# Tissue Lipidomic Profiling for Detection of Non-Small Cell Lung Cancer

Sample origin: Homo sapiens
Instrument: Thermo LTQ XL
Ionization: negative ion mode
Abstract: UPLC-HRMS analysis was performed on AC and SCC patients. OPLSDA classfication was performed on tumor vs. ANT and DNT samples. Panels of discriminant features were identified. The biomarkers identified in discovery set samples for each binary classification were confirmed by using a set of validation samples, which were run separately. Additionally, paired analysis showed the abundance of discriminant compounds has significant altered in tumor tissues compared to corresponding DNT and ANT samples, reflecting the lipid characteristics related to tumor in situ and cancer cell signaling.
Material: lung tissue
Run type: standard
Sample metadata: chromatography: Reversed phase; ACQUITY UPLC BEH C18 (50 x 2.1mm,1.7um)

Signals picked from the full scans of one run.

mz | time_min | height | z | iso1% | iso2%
168.905 | 4.85 | 2.1e4 | - | - | -
219.009 | 4.87 | 2.9e4 | - | - | -
150.030 | 4.87 | 2.8e4 | - | - | -
158.892 | 4.87 | 2.3e4 | - | - | -
373.142 | 4.87 | 1.8e4 | - | - | -
143.035 | 4.89 | 4.1e4 | - | - | -
325.956 | 4.89 | 2.7e4 | - | - | -
399.961 | 4.89 | 2.7e4 | - | - | -
166.040 | 4.89 | 2.3e4 | - | - | -
208.062 | 4.89 | 2.3e4 | - | - | -
295.082 | 4.91 | 3.3e4 | - | - | -
367.265 | 4.91 | 2.8e4 | - | - | -
306.938 | 4.91 | 2.5e4 | - | - | -
289.937 | 4.91 | 1.9e4 | - | - | -
205.051 | 4.91 | 1.8e4 | - | - | -
306.920 | 4.93 | 3.6e4 | - | - | -
226.966 | 4.93 | 2.3e4 | - | - | -
201.113 | 4.93 | 2.2e4 | - | - | -
187.037 | 4.93 | 2.2e4 | - | - | -
171.102 | 4.95 | 3.6e4 | - | - | -
505.100 | 4.95 | 3.6e4 | - | - | -
280.997 | 4.95 | 2.7e4 | - | - | -
183.004 | 4.95 | 2.5e4 | - | - | -
129.012 | 4.95 | 2.3e4 | - | - | -
182.921 | 4.95 | 2.0e4 | - | - | -
323.060 | 4.97 | 2.6e4 | - | - | -
259.934 | 4.97 | 2.6e4 | - | - | -
249.079 | 4.97 | 2.5e4 | - | - | -
180.030 | 4.97 | 2.3e4 | - | - | -
189.041 | 4.97 | 2.3e4 | - | - | -
179.035 | 4.97 | 2.1e4 | - | - | -
729.537 | 4.97 | 2.0e4 | - | - | -
321.061 | 4.97 | 1.9e4 | - | - | -
342.129 | 4.97 | 1.9e4 | - | - | -
168.056 | 4.99 | 3.0e4 | - | - | -
221.046 | 4.99 | 2.6e4 | - | - | -
193.086 | 4.99 | 2.2e4 | - | - | -
204.940 | 5.01 | 2.8e4 | - | - | -
219.052 | 5.01 | 2.5e4 | - | - | -
198.941 | 5.01 | 1.8e4 | - | - | -
253.020 | 5.03 | 3.5e4 | - | - | -
204.030 | 5.03 | 3.4e4 | - | - | -
215.057 | 5.03 | 3.1e4 | - | - | -
135.030 | 5.03 | 2.8e4 | - | - | -
248.973 | 5.03 | 2.2e4 | - | - | -
135.044 | 5.03 | 1.9e4 | - | - | -
130.991 | 5.03 | 1.7e4 | - | - | -
223.798 | 5.05 | 4.2e4 | - | - | -
211.062 | 5.05 | 4.0e4 | - | - | -
700.909 | 5.05 | 3.8e4 | - | - | -
307.146 | 5.05 | 3.3e4 | - | - | -
221.082 | 5.05 | 3.0e4 | - | - | -
291.034 | 5.05 | 2.7e4 | - | - | -
127.038 | 5.05 | 2.5e4 | - | - | -
285.967 | 5.05 | 2.3e4 | - | - | -
198.078 | 5.05 | 2.1e4 | - | - | -
458.110 | 5.07 | 4.2e4 | - | - | -
352.954 | 5.07 | 3.3e4 | - | - | -
196.051 | 5.07 | 3.3e4 | - | - | -
331.973 | 5.07 | 3.0e4 | - | - | -
125.023 | 5.07 | 2.9e4 | - | - | -
212.057 | 5.07 | 2.6e4 | - | - | -
396.113 | 5.07 | 2.5e4 | - | - | -
278.093 | 5.07 | 2.5e4 | - | - | -
166.014 | 5.07 | 2.4e4 | - | - | -
131.035 | 5.09 | 5.8e4 | - | - | -
152.064 | 5.09 | 3.3e4 | - | - | -
455.062 | 5.09 | 3.1e4 | - | - | -
236.105 | 5.09 | 2.9e4 | - | - | -
154.040 | 5.09 | 2.6e4 | - | - | -
198.067 | 5.09 | 2.6e4 | - | - | -
514.894 | 5.09 | 2.3e4 | - | - | -
505.099 | 5.09 | 2.2e4 | - | - | -
873.595 | 5.09 | 2.2e4 | - | - | -
168.989 | 5.09 | 2.2e4 | - | - | -
143.035 | 5.11 | 3.9e4 | - | - | -
177.019 | 5.11 | 3.0e4 | - | - | -
345.062 | 5.11 | 2.3e4 | - | - | -
248.973 | 5.11 | 2.2e4 | - | - | -
298.004 | 5.11 | 2.2e4 | - | - | -
238.074 | 5.11 | 2.1e4 | - | - | -
259.046 | 5.11 | 1.7e4 | - | - | -
175.062 | 5.13 | 3.3e4 | - | - | -
341.050 | 5.13 | 3.1e4 | - | - | -
185.035 | 5.13 | 2.8e4 | - | - | -
234.158 | 5.13 | 2.8e4 | - | - | -
262.979 | 5.13 | 2.7e4 | - | - | -
310.090 | 5.13 | 2.3e4 | - | - | -
186.113 | 5.13 | 2.2e4 | - | - | -
309.175 | 5.14 | 3.5e4 | - | - | -
259.934 | 5.14 | 2.8e4 | - | - | -
222.878 | 5.14 | 2.3e4 | - | - | -
165.030 | 5.14 | 2.1e4 | - | - | -
377.911 | 5.16 | 1.7e4 | - | - | -
294.035 | 5.16 | 1.6e4 | - | - | -
112.990 | 5.18 | 2.6e4 | - | - | -
310.132 | 5.18 | 2.2e4 | - | - | -
162.048 | 5.18 | 2.0e4 | - | - | -
179.071 | 5.18 | 1.9e4 | - | - | -
326.188 | 5.18 | 1.8e4 | - | - | -
216.007 | 5.20 | 4.2e4 | - | - | -
471.066 | 5.20 | 3.9e4 | - | - | -
258.952 | 5.20 | 3.1e4 | - | - | -
279.010 | 5.20 | 3.1e4 | - | - | -
153.018 | 5.20 | 2.9e4 | - | - | -
300.903 | 5.20 | 2.0e4 | - | - | -
547.048 | 5.20 | 1.9e4 | - | - | -
356.952 | 5.22 | 4.0e4 | - | - | -
143.070 | 5.22 | 3.1e4 | - | - | -
184.889 | 5.22 | 2.6e4 | - | - | -
212.046 | 5.22 | 2.5e4 | - | - | -
297.010 | 5.22 | 2.5e4 | - | - | -
224.057 | 5.22 | 2.1e4 | - | - | -
168.030 | 5.22 | 2.0e4 | - | - | -
635.538 | 5.24 | 2.9e4 | - | - | -
453.087 | 5.24 | 2.8e4 | - | - | -
219.052 | 5.24 | 2.5e4 | - | - | -
427.130 | 5.24 | 2.4e4 | - | - | -
221.030 | 5.24 | 1.6e4 | - | - | -
302.820 | 5.26 | 2.9e4 | - | - | -
134.894 | 5.26 | 2.9e4 | - | - | -
169.086 | 5.26 | 2.9e4 | - | - | -
528.086 | 5.26 | 2.2e4 | - | - | -
225.036 | 5.28 | 4.1e4 | - | - | -
143.035 | 5.28 | 4.1e4 | - | - | -
308.041 | 5.28 | 3.4e4 | - | - | -
190.062 | 5.28 | 3.0e4 | - | - | -
135.044 | 5.28 | 2.7e4 | - | - | -
213.078 | 5.30 | 2.5e4 | - | - | -
198.966 | 5.30 | 2.4e4 | - | - | -
148.014 | 5.32 | 2.5e4 | - | - | -
437.042 | 5.32 | 2.3e4 | - | - | -
221.082 | 5.32 | 2.2e4 | - | - | -
248.955 | 5.32 | 2.1e4 | - | - | -
253.044 | 5.32 | 2.1e4 | - | - | -
168.056 | 5.34 | 2.7e4 | - | - | -
331.066 | 5.34 | 2.7e4 | - | - | -
249.079 | 5.34 | 2.3e4 | - | - | -
257.842 | 5.34 | 2.1e4 | - | - | -
357.099 | 5.36 | 3.1e4 | - | - | -
262.979 | 5.36 | 2.9e4 | - | - | -
728.533 | 5.36 | 2.8e4 | - | - | -
183.004 | 5.36 | 2.5e4 | - | - | -
298.004 | 5.36 | 2.4e4 | - | - | -
100.932 | 5.36 | 2.1e4 | - | - | -
125.023 | 5.36 | 2.1e4 | - | - | -
144.066 | 5.36 | 2.0e4 | - | - | -
253.093 | 5.36 | 2.0e4 | - | - | -
362.941 | 5.38 | 2.9e4 | - | - | -
167.985 | 5.38 | 2.7e4 | - | - | -
134.024 | 5.38 | 2.2e4 | - | - | -
236.029 | 5.40 | 5.0e4 | - | - | -
250.045 | 5.40 | 3.6e4 | - | - | -
164.895 | 5.40 | 3.4e4 | - | - | -
135.030 | 5.40 | 3.3e4 | - | - | -
219.052 | 5.40 | 3.0e4 | - | - | -
415.925 | 5.40 | 2.4e4 | - | - | -
266.040 | 5.40 | 2.3e4 | - | - | -
372.902 | 5.40 | 1.8e4 | - | - | -
170.046 | 5.42 | 3.3e4 | - | - | -
158.892 | 5.42 | 3.2e4 | - | - | -
134.046 | 5.42 | 3.1e4 | - | - | -
175.959 | 5.42 | 2.7e4 | - | - | -
392.930 | 5.42 | 2.6e4 | - | - | -
221.800 | 5.42 | 2.4e4 | - | - | -
505.099 | 5.42 | 2.3e4 | - | - | -
227.057 | 5.42 | 2.0e4 | - | - | -
683.225 | 5.42 | 1.9e4 | - | - | -
974.978 | 5.44 | 4.0e4 | - | - | -
210.078 | 5.44 | 2.8e4 | - | - | -
294.953 | 5.44 | 2.6e4 | - | - | -
707.184 | 5.44 | 2.4e4 | - | - | -
396.113 | 5.44 | 2.2e4 | - | - | -
124.998 | 5.44 | 2.2e4 | - | - | -
180.030 | 5.46 | 3.3e4 | - | - | -
309.174 | 5.46 | 2.7e4 | - | - | -
285.967 | 5.46 | 2.3e4 | - | - | -
179.035 | 5.46 | 2.2e4 | - | - | -
186.113 | 5.46 | 2.0e4 | - | - | -
228.081 | 5.48 | 4.7e4 | - | - | -
143.035 | 5.48 | 4.3e4 | - | - | -
1175.779 | 5.48 | 3.0e4 | - | - | -
524.093 | 5.48 | 2.9e4 | - | - | -
222.878 | 5.48 | 2.5e4 | - | - | -
514.894 | 5.48 | 2.1e4 | - | - | -
130.991 | 5.48 | 2.1e4 | - | - | -
112.998 | 5.50 | 4.1e4 | - | - | -
306.919 | 5.50 | 3.4e4 | - | - | -
683.122 | 5.50 | 3.0e4 | - | - | -
196.051 | 5.50 | 2.6e4 | - | - | -
232.915 | 5.50 | 2.5e4 | - | - | -
175.051 | 5.50 | 2.3e4 | - | - | -
331.973 | 5.50 | 2.0e4 | - | - | -
222.042 | 5.50 | 1.6e4 | - | - | -
164.064 | 5.52 | 3.3e4 | - | - | -
178.948 | 5.52 | 2.4e4 | - | - | -
179.981 | 5.54 | 2.8e4 | - | - | -
221.047 | 5.54 | 2.7e4 | - | - | -
302.820 | 5.54 | 2.2e4 | - | - | -
142.050 | 5.54 | 1.6e4 | - | - | -
